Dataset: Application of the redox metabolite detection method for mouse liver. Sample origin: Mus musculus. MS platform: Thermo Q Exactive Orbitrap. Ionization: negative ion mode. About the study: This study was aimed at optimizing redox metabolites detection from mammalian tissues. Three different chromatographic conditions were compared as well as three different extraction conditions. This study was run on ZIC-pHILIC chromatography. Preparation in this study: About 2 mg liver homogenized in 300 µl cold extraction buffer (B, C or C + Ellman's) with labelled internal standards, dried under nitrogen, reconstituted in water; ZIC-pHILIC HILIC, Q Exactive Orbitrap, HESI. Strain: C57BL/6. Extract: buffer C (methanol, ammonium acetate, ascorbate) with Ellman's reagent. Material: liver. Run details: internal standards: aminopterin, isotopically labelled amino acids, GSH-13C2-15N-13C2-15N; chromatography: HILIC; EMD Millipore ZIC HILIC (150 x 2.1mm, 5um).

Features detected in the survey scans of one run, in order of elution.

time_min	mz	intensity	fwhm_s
11.76	278.034	5.4e4	9
11.77	168.964	2.3e5	17
11.77	633.129	1.8e5	14
11.77	238.901	4.5e4	11
11.77	112.040	4.2e4	28
11.77	261.073	4.1e4	12
11.77	460.077	4.0e4	7
11.77	224.907	3.8e4	14
11.79	306.067	6.3e4	9
11.79	655.111	5.1e4	15
11.79	247.057	4.3e4	10
11.81	110.991	2.7e5	33
11.81	273.002	5.8e4	15
11.81	192.910	4.1e4	9
11.81	138.971	3.9e4	11
11.85	118.942	3.1e5	17
11.85	275.018	2.4e5	19
11.85	709.116	1.1e5	13
11.85	158.935	9.7e4	15
11.85	216.919	8.9e4	17
11.85	731.098	7.6e4	13
11.85	313.004	5.6e4	16
11.85	152.918	5.2e4	13
11.85	137.036	4.8e4	37
11.85	365.037	4.1e4	14
11.85	336.869	3.9e4	9
11.88	216.909	3.3e5	13
11.88	194.928	1.3e5	11
11.88	98.956	7.6e4	13
11.88	174.937	5.6e4	11
11.88	194.937	4.7e4	13
11.88	332.063	4.5e4	17
11.88	336.859	4.0e4	11
11.90	492.932	7.8e4	11
11.92	129.092	1.8e5	288
11.92	173.009	1.8e5	11
11.92	154.015	1.2e5	17
11.92	372.971	6.3e4	6
11.92	155.108	6.3e4	63
11.92	437.886	4.1e4	4
11.92	296.999	3.9e4	11
11.95	317.936	2.1e5	12
11.95	442.018	1.3e5	16
11.95	198.063	1.3e5	9
11.95	124.040	1.1e5	163
11.95	84.009	9.4e4	165
11.95	254.991	6.4e4	11
11.95	339.918	5.2e4	14
11.95	437.896	4.2e4	7
11.95	276.021	4.0e4	4
11.95	294.994	3.9e4	9
11.95	355.893	3.9e4	7
11.99	153.989	1.7e5	15
11.99	237.967	6.6e4	7
11.99	281.969	6.1e4	7
11.99	275.935	4.6e4	7
12.03	257.982	1.7e5	13
12.03	307.989	8.6e4	7
12.03	434.927	8.4e4	23
12.03	462.897	5.4e4	7
12.03	418.950	4.9e4	7
12.03	621.040	4.6e4	12
12.05	235.121	6.7e4	9
12.06	108.000	5.2e5	24
12.06	200.994	2.4e5	22
12.06	197.969	2.2e5	13
12.06	87.045	1.6e5	174
12.06	371.066	5.2e4	16
12.06	532.904	4.8e4	11
12.08	440.945	1.9e5	25
12.10	138.986	4.0e5	22
12.10	108.992	3.0e5	28
12.10	197.967	2.9e5	11
12.10	197.955	2.7e5	20
12.10	123.986	2.7e5	17
12.10	338.989	2.1e5	17
12.10	105.022	1.9e5	15
12.10	360.971	6.7e4	7
12.10	241.145	5.4e4	7
12.10	605.073	5.4e4	17
12.10	284.268	4.9e4	7
12.14	98.490	4.9e5	24
12.14	460.901	4.2e5	30
12.14	317.946	2.2e5	23
12.14	639.941	1.8e5	18
12.14	82.996	1.2e5	15
12.14	235.942	7.7e4	7
12.14	307.989	6.3e4	7
12.14	249.150	6.1e4	7
12.17	154.985	5.5e5	24
12.17	197.972	4.5e5	17
12.17	136.994	3.3e5	26
12.17	167.989	2.4e5	24
12.17	154.994	2.2e5	13
12.17	538.922	1.3e5	13
12.17	239.060	7.5e4	7
12.19	275.964	1.7e5	15
12.21	168.984	5.2e5	20
12.21	154.996	4.5e5	20
12.21	198.004	3.8e5	24
12.21	153.990	2.8e5	22
12.21	138.020	2.8e5	30
12.21	198.062	2.6e5	17
12.21	198.014	2.3e5	13
12.21	264.161	1.4e5	7
12.21	235.171	1.4e5	7
12.21	301.532	1.2e5	9
12.21	158.127	1.2e5	101
12.21	633.924	9.9e4	14
12.21	223.028	9.4e4	9
12.21	96.977	7.8e4	17
12.21	221.964	6.4e4	11
12.21	275.935	5.6e4	7
12.23	462.067	1.5e5	12
12.24	259.961	2.7e5	15
12.24	604.071	2.3e5	13
12.24	230.530	1.8e5	13
12.24	199.000	1.4e5	11
12.24	220.972	9.9e4	10
12.24	129.056	9.5e4	210
12.24	640.944	6.9e4	17
12.24	369.000	5.8e4	16
12.24	441.947	5.6e4	9
12.24	250.145	5.2e4	7
12.24	626.054	5.1e4	7
12.24	281.968	5.0e4	7
12.24	235.045	4.9e4	7
12.28	169.992	4.2e5	41
12.28	121.041	1.5e5	96
12.28	212.003	1.1e5	13
12.28	228.205	8.0e4	5
12.28	318.512	7.2e4	7
12.28	456.909	6.8e4	12
12.28	254.220	3.7e4	7
12.32	253.944	1.9e5	29
12.32	198.017	1.4e5	9
12.32	359.909	5.5e4	14
12.32	236.998	5.4e4	10
12.32	226.018	5.2e4	7
12.32	340.203	4.5e4	7
12.32	221.182	4.3e4	14
12.35	80.965	2.6e5	57
12.35	111.009	1.2e5	132
12.35	325.933	1.1e5	12
12.35	264.952	9.6e4	51
12.35	339.928	8.4e4	21
12.35	169.087	5.8e4	94
12.35	227.072	4.9e4	10
12.35	361.910	4.5e4	10
12.35	502.920	4.2e4	5
12.35	462.926	4.1e4	12
12.35	237.967	3.8e4	7
12.39	293.937	9.3e4	15
12.39	163.062	5.3e4	218
12.39	83.014	4.3e4	110
12.39	141.019	4.0e4	15
12.43	172.143	5.0e4	57
12.43	200.174	4.1e4	64
12.46	118.952	4.3e4	108
12.50	78.959	8.9e4	81
12.50	174.947	4.1e4	55
12.57	306.986	5.5e5	4
12.57	257.982	2.2e5	4
12.57	364.991	2.0e5	4
12.57	503.055	1.7e5	4
12.57	286.060	1.0e5	7
12.57	171.007	8.6e4	26
12.57	259.985	6.1e4	4
12.57	304.061	4.8e4	7
12.57	152.927	4.3e4	88
12.57	260.993	3.8e4	6
12.61	216.015	6.7e4	20
12.61	158.944	6.1e4	99
12.72	89.025	6.3e5	15
12.72	198.004	9.2e4	39
12.72	224.916	8.0e4	97
12.72	192.920	5.7e4	94
12.72	341.060	3.9e4	11
12.75	197.996	4.5e4	13
12.79	143.108	6.2e5	42
12.79	306.986	4.3e5	4
12.79	128.035	1.4e5	28
12.79	96.978	6.9e4	39
12.79	286.060	6.5e4	5
12.79	503.055	5.6e4	5
12.79	260.992	4.7e4	4
12.79	259.985	4.7e4	4
12.79	570.999	4.3e4	4
12.83	251.016	3.9e4	42
12.86	131.083	5.2e5	24
12.86	229.959	9.2e4	27
12.86	240.871	4.1e4	20
12.88	285.155	6.0e4	14
12.90	135.971	5.1e5	18
12.90	172.958	4.6e5	127
12.90	364.992	7.7e4	7
12.90	258.921	4.4e4	117
12.92	396.961	3.2e5	7
12.92	307.989	3.8e4	7
12.94	145.014	9.3e4	72
